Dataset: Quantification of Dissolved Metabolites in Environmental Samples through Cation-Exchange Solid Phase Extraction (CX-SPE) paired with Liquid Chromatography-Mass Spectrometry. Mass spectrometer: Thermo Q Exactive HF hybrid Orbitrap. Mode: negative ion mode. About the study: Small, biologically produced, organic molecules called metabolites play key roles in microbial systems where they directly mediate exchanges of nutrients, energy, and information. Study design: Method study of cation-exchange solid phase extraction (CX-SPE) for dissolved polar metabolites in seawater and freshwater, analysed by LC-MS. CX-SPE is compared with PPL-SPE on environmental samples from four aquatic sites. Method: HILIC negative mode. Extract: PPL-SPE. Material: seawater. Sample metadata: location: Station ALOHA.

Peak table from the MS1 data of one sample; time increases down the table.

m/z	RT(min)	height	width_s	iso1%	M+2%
167.053	10.01	8.0e4	11	-	-
118.050	10.01	4.3e4	26	-	-
94.997	10.03	5.0e4	24	-	-
129.091	10.05	6.6e4	40	-	-
212.133	10.05	4.9e4	23	-	-
125.899	10.06	7.1e4	42	-	-
95.984	10.09	4.8e4	14	-	-
111.952	10.09	4.0e4	10	-	-
78.966	10.11	2.7e5	174	-	-
168.058	10.11	9.2e4	51	-	-
61.010	10.11	5.6e4	24	-	-
210.004	10.11	4.5e4	10	-	-
355.100	10.13	4.7e4	16	-	-
227.430	10.14	4.3e4	23	-	-
166.014	10.17	5.8e4	10	-	-
207.030	10.19	7.7e4	10	-	-
339.121	10.19	5.3e4	19	-	-
79.956	10.20	2.0e5	51	-	-
301.094	10.20	1.4e5	12	-	-
61.017	10.20	1.2e5	14	-	-
127.025	10.20	6.7e4	9	-	-
127.076	10.20	4.0e4	7	-	-
211.279	10.22	4.8e4	17	-	-
94.741	10.22	4.2e4	26	-	-
95.219	10.22	4.1e4	26	-	-
61.004	10.22	3.8e4	13	-	-
128.034	10.25	6.4e4	39	-	-
113.023	10.25	4.9e4	65	-	-
231.088	10.27	2.9e5	21	13	-
146.072	10.27	2.9e5	6	-	-
144.056	10.27	2.9e5	13	-	-
225.090	10.27	2.8e5	4	-	-
201.077	10.27	2.8e5	18	-	-
149.046	10.27	2.7e5	4	-	-
161.046	10.27	2.7e5	4	-	-
248.055	10.27	2.6e5	5	-	-
108.056	10.27	2.6e5	5	-	-
187.061	10.27	2.6e5	78	-	-
121.040	10.27	2.5e5	5	-	-
160.062	10.27	2.4e5	4	-	-
160.051	10.27	2.4e5	5	-	-
97.040	10.27	2.3e5	4	-	-
119.024	10.27	2.3e5	5	-	-
185.083	10.27	2.2e5	5	-	-
216.089	10.27	2.2e5	5	-	-
98.966	10.27	2.1e5	5	-	-
156.996	10.27	2.1e5	5	-	-
190.073	10.27	2.1e5	6	-	-
111.019	10.27	2.1e5	9	-	-
178.062	10.27	2.1e5	4	-	-
196.065	10.27	2.1e5	5	-	-
152.046	10.27	2.0e5	5	-	-
146.035	10.27	2.0e5	4	-	-
94.924	10.27	1.9e5	5	-	-
61.115	10.27	1.9e5	20	-	-
174.078	10.27	1.9e5	4	-	-
191.094	10.27	1.8e5	4	-	-
151.062	10.27	1.8e5	5	-	-
161.083	10.27	1.8e5	5	-	-
134.072	10.27	1.8e5	9	-	-
210.078	10.27	1.8e5	9	-	-
116.024	10.27	1.8e5	5	-	-
84.019	10.27	1.8e5	4	-	-
224.013	10.27	1.8e5	5	-	-
164.046	10.27	1.7e5	4	-	-
228.089	10.27	1.7e5	5	-	-
165.078	10.27	1.7e5	5	-	-
140.046	10.27	1.6e5	4	-	-
135.056	10.27	1.6e5	5	-	-
94.004	10.27	1.6e5	6	-	-
138.030	10.27	1.6e5	4	-	-
113.035	10.27	1.5e5	31	-	-
205.073	10.27	1.5e5	4	-	-
135.030	10.27	1.5e5	4	-	-
193.073	10.27	1.4e5	5	-	-
243.100	10.27	1.4e5	8	-	-
74.961	10.27	1.4e5	5	-	-
137.046	10.27	1.4e5	4	-	-
136.862	10.27	1.3e5	6	-	-
162.078	10.27	1.3e5	9	-	-
158.046	10.27	1.3e5	4	-	-
203.093	10.27	1.3e5	8	-	-
204.089	10.27	1.3e5	5	-	-
188.057	10.27	1.3e5	4	-	-
104.024	10.27	1.3e5	8	-	-
139.051	10.27	1.3e5	9	-	-
230.105	10.27	1.3e5	5	-	-
156.056	10.27	1.3e5	10	-	-
174.067	10.27	1.3e5	5	-	-
169.051	10.27	1.2e5	6	-	-
178.073	10.27	1.2e5	5	-	-
110.071	10.27	1.2e5	5	-	-
200.058	10.27	1.2e5	4	-	-
158.072	10.27	1.2e5	9	-	-
142.040	10.27	1.2e5	4	-	-
239.106	10.27	1.2e5	5	-	-
85.040	10.27	1.1e5	41	-	-
218.068	10.27	1.1e5	7	-	-
123.019	10.27	1.1e5	5	-	-
150.030	10.27	1.1e5	5	-	-
348.870	10.27	1.1e5	5	-	-
201.089	10.27	1.1e5	3	-	-
176.082	10.27	1.1e5	4	-	-
232.084	10.27	1.1e5	4	-	-
159.030	10.27	1.1e5	5	-	-
188.094	10.27	1.1e5	4	-	-
346.872	10.27	1.1e5	36	-	-
191.057	10.27	1.1e5	28	-	-
199.074	10.27	1.0e5	5	-	-
241.085	10.27	1.0e5	4	-	-
224.094	10.27	1.0e5	8	-	-
143.035	10.27	9.9e4	4	-	-
151.051	10.27	9.8e4	9	-	-
255.100	10.27	9.7e4	4	-	-
182.047	10.27	9.4e4	5	-	-
237.090	10.27	9.4e4	6	-	-
218.105	10.27	9.3e4	11	-	-
229.085	10.27	9.3e4	4	-	-
227.105	10.27	9.3e4	5	-	-
94.040	10.27	9.2e4	5	-	-
167.053	10.27	9.1e4	23	-	-
179.093	10.27	8.8e4	4	-	-
99.055	10.27	8.7e4	27	-	-
158.035	10.27	8.6e4	11	-	-
223.074	10.27	8.4e4	6	-	-
154.061	10.27	8.4e4	11	-	-
211.074	10.27	8.3e4	5	-	-
219.089	10.27	8.2e4	4	-	-
155.036	10.27	8.2e4	5	-	-
252.101	10.27	8.2e4	10	-	-
240.089	10.27	8.1e4	10	-	-
230.068	10.27	7.8e4	7	-	-
220.084	10.27	7.7e4	10	-	-
95.060	10.27	7.5e4	13	-	-
177.041	10.27	7.5e4	7	-	-
251.105	10.27	7.5e4	5	-	-
126.030	10.27	7.5e4	5	-	-
93.019	10.27	7.5e4	9	-	-
244.084	10.27	7.2e4	10	-	-
226.073	10.27	7.0e4	9	-	-
115.014	10.27	7.0e4	6	-	-
119.035	10.27	6.9e4	9	-	-
204.054	10.27	6.8e4	7	-	-
192.089	10.27	6.6e4	6	-	-
168.041	10.27	6.6e4	14	-	-
125.071	10.27	6.5e4	9	-	-
180.078	10.27	6.4e4	21	-	-
172.051	10.27	6.4e4	43	-	-
264.101	10.27	6.3e4	7	-	-
170.046	10.27	6.2e4	9	-	-
222.078	10.27	6.1e4	18	-	-
162.030	10.27	5.9e4	9	-	-
108.032	10.27	5.8e4	11	-	-
164.057	10.27	5.8e4	19	-	-
266.117	10.27	5.7e4	11	-	-
259.937	10.27	5.7e4	18	-	-
168.077	10.27	5.6e4	14	-	-
137.071	10.27	5.5e4	31	-	-
182.057	10.27	5.4e4	5	-	-
149.035	10.27	5.4e4	10	-	-
226.010	10.27	5.4e4	5	-	-
116.034	10.27	5.1e4	24	-	-
88.987	10.27	4.9e4	9	-	-
195.067	10.27	4.8e4	24	-	-
154.087	10.27	4.8e4	29	-	-
187.073	10.27	4.6e4	15	-	-
227.427	10.27	4.5e4	14	-	-
239.113	10.27	4.3e4	100	-	-
206.068	10.27	4.0e4	12	-	-
257.116	10.28	6.1e4	13	-	-
211.062	10.28	6.0e4	43	-	-
112.014	10.28	5.2e4	82	-	-
126.019	10.28	4.1e4	17	-	-
169.834	10.30	9.8e4	5	-	-
171.102	10.33	3.6e4	19	-	-
127.050	10.35	9.5e4	22	-	-
61.027	10.35	7.0e4	51	-	-
87.019	10.35	6.7e4	11	-	-
135.019	10.35	5.3e4	24	-	-
121.059	10.35	4.6e4	42	-	-
95.975	10.38	1.2e5	80	-	-
61.001	10.40	2.9e5	12	-	-
143.071	10.40	5.7e4	73	-	-
211.028	10.40	4.8e4	5	-	-
235.122	10.41	4.8e4	102	-	-
210.041	10.41	4.2e4	13	-	-
96.984	10.43	2.5e5	179	-	-
68.024	10.43	6.4e4	6	-	-
211.279	10.43	5.9e4	33	-	-
206.047	10.44	2.7e5	80	-	-
281.249	10.44	5.9e4	31	-	-
206.163	10.44	5.8e4	46	-	-
273.062	10.44	5.3e4	37	-	-
228.070	10.44	4.8e4	39	-	-
211.912	10.44	4.6e4	8	-	-
247.083	10.44	4.1e4	23	-	-
61.017	10.46	2.2e5	12	-	-
141.001	10.46	1.1e5	110	-	-
94.931	10.46	4.3e4	28	-	-
315.110	10.46	4.3e4	44	-	-
109.941	10.46	3.9e4	10	-	-
122.071	10.47	6.5e4	13	-	-
227.427	10.47	5.0e4	14	-	-
197.083	10.49	4.7e4	84	-	-
61.017	10.51	1.6e5	15	-	-
164.065	10.51	4.4e4	13	-	-
169.025	10.52	7.4e4	12	-	-
167.053	10.52	5.6e4	7	-	-
212.132	10.54	5.4e4	40	-	-
61.010	10.54	4.4e4	11	-	-
187.073	10.54	4.1e4	17	-	-
258.922	10.54	3.8e4	36	-	-
225.077	10.56	4.1e4	7	-	-
139.006	10.57	2.1e5	88	-	-
214.080	10.57	1.7e5	120	-	-
61.036	10.57	6.6e4	114	-	-
61.004	10.57	5.0e4	10	-	-
197.046	10.57	3.6e4	33	-	-
226.109	10.59	5.0e4	47	-	-
227.429	10.59	4.6e4	16	-	-
61.008	10.59	3.9e4	12	-	-
119.035	10.59	3.8e4	15	-	-
61.998	10.60	8.3e4	65	-	-
85.028	10.62	2.1e5	21	-	-
69.008	10.62	1.3e5	8	-	-
120.019	10.62	9.9e4	10	-	-
104.024	10.62	9.7e4	6	-	-
98.035	10.62	9.0e4	16	-	-
135.030	10.62	8.2e4	21	-	-
79.029	10.62	8.0e4	7	-	-
176.057	10.62	7.3e4	5	-	-
159.030	10.62	6.9e4	9	-	-
117.020	10.62	6.5e4	8	-	-
207.089	10.62	4.1e4	28	-	-
124.001	10.62	3.9e4	56	-	-
76.003	10.64	8.4e4	9	-	-
165.040	10.65	8.2e4	30	-	-
148.113	10.67	4.3e4	54	-	-
78.973	10.68	6.3e4	69	-	-
94.997	10.68	5.2e4	26	-	-
167.053	10.70	5.0e4	9	-	-
61.017	10.71	1.5e5	9	-	-
135.044	10.71	4.0e4	6	-	-
94.963	10.73	5.2e4	13	-	-
164.035	10.73	4.5e4	178	-	-
283.629	10.73	4.4e4	298	-	-
217.072	10.75	1.3e5	34	-	-
134.972	10.75	6.5e4	69	-	-
297.098	10.75	4.2e4	15	-	-
339.905	10.76	7.0e4	117	-	-
287.078	10.76	4.8e4	84	-	-
139.975	10.76	4.1e4	61	-	-
255.052	10.76	3.9e4	10	-	-
196.064	10.78	6.8e4	18	-	-
94.996	10.78	5.6e4	43	-	-
125.899	10.79	7.0e4	41	-	-
61.003	10.79	6.0e4	8	-	-
560.877	10.79	3.9e4	29	-	-
122.035	10.81	2.3e5	11	-	-
74.993	10.81	8.3e4	58	-	-
167.053	10.81	4.9e4	29	-	-
377.984	10.84	5.6e4	52	-	-
94.962	10.86	5.8e4	44	-	-
212.017	10.87	5.9e4	125	-	-
95.984	10.87	5.1e4	27	-	-
154.087	10.87	4.1e4	30	-	-
97.003	10.87	3.6e4	11	-	-
111.008	10.87	3.6e4	87	-	-
61.010	10.89	4.8e4	19	-	-
136.991	10.89	4.2e4	60	-	-
259.013	10.92	5.3e4	16	-	-
312.012	10.94	9.9e4	78	-	-
94.963	10.94	5.2e4	11	-	-
223.074	10.94	4.6e4	44	-	-
141.066	10.94	3.7e4	53	-	-
227.429	10.95	4.0e4	4	-	-
231.051	10.97	4.9e4	94	-	-
163.024	10.97	4.8e4	19	-	-
207.051	10.97	3.9e4	10	-	-
115.003	10.99	2.7e5	17	-	-
215.093	10.99	1.4e5	19	-	-
71.013	11.00	1.0e5	22	-	-
138.019	11.02	1.6e5	116	-	-
129.055	11.02	9.1e4	84	-	-
61.998	11.02	6.4e4	10	-	-
61.009	11.02	4.4e4	7	-	-
229.002	11.02	4.1e4	14	-	-
100.960	11.02	3.8e4	13	-	-
199.025	11.03	8.3e4	13	-	-
243.051	11.03	7.4e4	61	-	-
193.035	11.03	5.4e4	20	-	-
313.932	11.05	8.0e4	90	-	-
111.044	11.05	4.0e4	17	-	-
201.040	11.07	1.5e5	28	-	-
212.131	11.07	5.2e4	26	-	-
233.924	11.08	1.6e5	62	-	-
247.083	11.08	8.4e4	18	-	-
227.427	11.10	4.6e4	20	-	-
242.068	11.10	3.9e4	44	-	-
61.001	11.16	2.7e5	9	-	-
93.045	11.16	4.9e4	63	-	-
234.100	11.18	3.6e4	8	-	-
311.902	11.19	4.8e4	13	-	-
315.110	11.19	3.8e4	4	-	-
137.940	11.21	2.5e5	82	-	-
156.951	11.23	3.7e4	20	-	-
153.030	11.23	3.6e4	13	-	-
61.027	11.24	6.6e4	54	-	-
94.931	11.24	4.4e4	25	-	-
211.912	11.24	4.1e4	25	-	-
61.017	11.26	2.0e5	12	-	-
90.009	11.27	2.9e5	16	-	-
138.066	11.27	2.8e5	13	-	-
177.078	11.27	2.7e5	13	-	-
108.019	11.27	2.5e5	13	-	-
190.073	11.27	2.1e5	14	-	-
125.035	11.27	2.0e5	22	-	-
96.056	11.27	2.0e5	26	-	-
174.078	11.27	1.4e5	4	-	-
183.067	11.27	1.3e5	14	-	-
69.008	11.27	1.3e5	12	-	-
133.059	11.27	1.3e5	11	-	-
200.094	11.27	1.2e5	14	-	-
152.046	11.27	1.2e5	13	-	-
119.061	11.27	1.1e5	21	-	-
135.067	11.27	1.1e5	16	-	-
164.046	11.27	1.1e5	11	-	-
158.047	11.27	1.1e5	11	-	-
110.043	11.27	1.1e5	11	-	-
156.056	11.27	1.0e5	10	-	-
243.100	11.27	9.8e4	6	-	-
164.082	11.27	9.6e4	17	-	-
196.063	11.27	9.6e4	13	-	-
142.040	11.27	8.8e4	14	-	-
94.004	11.27	8.7e4	11	-	-
178.062	11.27	8.6e4	11	-	-
255.100	11.27	8.0e4	25	-	-
117.020	11.27	7.4e4	5	-	-
169.051	11.27	7.3e4	7	-	-
76.003	11.27	7.1e4	13	-	-
155.035	11.27	7.1e4	11	-	-
137.046	11.27	6.1e4	10	-	-
227.427	11.27	5.9e4	24	-	-
76.987	11.27	5.7e4	22	-	-
61.010	11.27	5.6e4	29	-	-
155.046	11.27	5.3e4	12	-	-
93.019	11.27	5.3e4	9	-	-
61.027	11.27	5.3e4	15	-	-
115.014	11.27	5.1e4	8	-	-
246.100	11.27	4.8e4	9	-	-
218.105	11.27	4.5e4	28	-	-
267.100	11.27	4.5e4	15	-	-
252.101	11.27	4.5e4	16	-	-
149.054	11.27	4.4e4	12	-	-
172.051	11.27	4.3e4	16	-	-
152.082	11.27	4.2e4	26	-	-
108.032	11.27	4.2e4	23	-	-
251.105	11.27	4.2e4	42	-	-
149.035	11.27	4.1e4	28	-	-
201.089	11.27	3.8e4	28	-	-
264.101	11.27	3.8e4	8	-	-
257.116	11.27	3.7e4	34	-	-
94.029	11.29	1.5e5	163	-	-
176.046	11.29	5.9e4	13	-	-
115.050	11.29	4.8e4	7	-	-
141.030	11.29	4.3e4	27	-	-
137.071	11.29	4.2e4	10	-	-
164.065	11.29	3.9e4	24	-	-
119.048	11.29	3.7e4	16	-	-
229.035	11.31	6.3e4	88	-	-
122.054	11.32	4.0e4	17	-	-
158.016	11.32	3.6e4	30	-	-
213.040	11.34	5.4e4	38	-	-
127.039	11.34	3.9e4	56	-	-
217.035	11.36	4.0e4	18	-	-
168.058	11.36	3.7e4	12	-	-
211.028	11.37	4.4e4	13	-	-
61.002	11.39	1.1e5	7	-	-
61.005	11.39	5.0e4	38	-	-
313.094	11.39	4.8e4	21	-	-
61.017	11.42	1.4e5	7	-	-
207.089	11.42	4.4e4	21	-	-
187.073	11.42	3.8e4	17	-	-
132.039	11.44	3.8e4	38	-	-
212.134	11.45	4.8e4	11	-	-
395.006	11.45	4.2e4	23	-	-
158.055	11.45	4.1e4	27	-	-
173.045	11.47	2.5e5	47	-	-
185.046	11.47	8.5e4	40	-	-
267.073	11.47	6.8e4	44	-	-
125.899	11.47	6.5e4	39	-	-
242.068	11.47	4.9e4	56	-	-
350.045	11.47	4.5e4	22	-	-
381.204	11.47	3.7e4	11	-	-
373.024	11.48	1.2e5	18	-	-
139.937	11.52	5.4e4	49	-	-
203.056	11.53	1.7e5	30	-	-
139.006	11.56	1.4e5	15	-	-
139.032	11.58	5.5e4	27	-	-
94.996	11.58	5.3e4	25	-	-
